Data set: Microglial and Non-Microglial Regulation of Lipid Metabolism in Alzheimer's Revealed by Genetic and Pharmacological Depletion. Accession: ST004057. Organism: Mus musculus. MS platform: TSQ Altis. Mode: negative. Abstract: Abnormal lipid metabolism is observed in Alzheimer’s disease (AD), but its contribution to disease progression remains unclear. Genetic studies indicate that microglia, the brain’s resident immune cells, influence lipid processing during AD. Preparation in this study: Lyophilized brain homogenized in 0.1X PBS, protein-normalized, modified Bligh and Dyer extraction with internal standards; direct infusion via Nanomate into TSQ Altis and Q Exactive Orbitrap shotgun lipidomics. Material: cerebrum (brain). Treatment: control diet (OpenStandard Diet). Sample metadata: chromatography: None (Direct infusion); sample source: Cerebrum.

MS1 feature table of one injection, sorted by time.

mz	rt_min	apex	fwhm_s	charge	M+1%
619.6	0.38	7.3e4	5	-	-
931.2	0.38	7.0e4	5	-	-
942.7	0.38	6.7e4	5	-	-
675.2	0.38	5.4e4	5	-	-
998.5	0.38	4.7e4	4	-	-
960.6	0.38	4.6e4	7	-	-
987.9	0.38	3.4e4	4	-	-
782.8	0.38	1.3e5	5	-	-
725.6	0.38	9.6e4	5	-	-
635.0	0.38	9.3e4	6	-	-
528.5	0.38	7.9e4	3	-	-
741.3	0.38	7.7e4	4	-	-
827.2	0.38	7.3e4	3	-	-
717.2	0.38	7.2e4	3	-	-
733.8	0.38	7.0e4	3	-	-
851.3	0.38	6.3e4	4	-	-
944.3	0.38	5.8e4	5	-	-
511.7	0.38	5.5e4	5	-	-
897.7	0.38	4.9e4	4	-	-
781.6	0.39	1.2e5	13	-	-
680.1	0.39	1.1e5	4	-	-
665.1	0.39	8.9e4	6	-	-
622.4	0.39	8.3e4	8	-	-
721.0	0.39	7.9e4	2	-	-
583.8	0.39	7.6e4	6	-	-
876.3	0.39	7.6e4	16	-	-
689.0	0.39	7.3e4	7	-	-
970.6	0.39	6.7e4	8	-	-
618.8	0.39	6.7e4	11	-	-
613.2	0.39	6.4e4	9	-	-
908.4	0.39	6.2e4	5	-	-
951.7	0.39	5.3e4	6	-	-
992.0	0.39	4.7e4	8	-	-
515.3	0.40	1.9e5	3	-	-
519.3	0.40	1.7e5	3	-	-
623.2	0.40	1.1e5	2	-	-
677.8	0.40	8.3e4	4	-	-
823.9	0.40	8.1e4	3	-	-
971.0	0.40	8.1e4	7	-	-
915.2	0.40	7.7e4	6	-	-
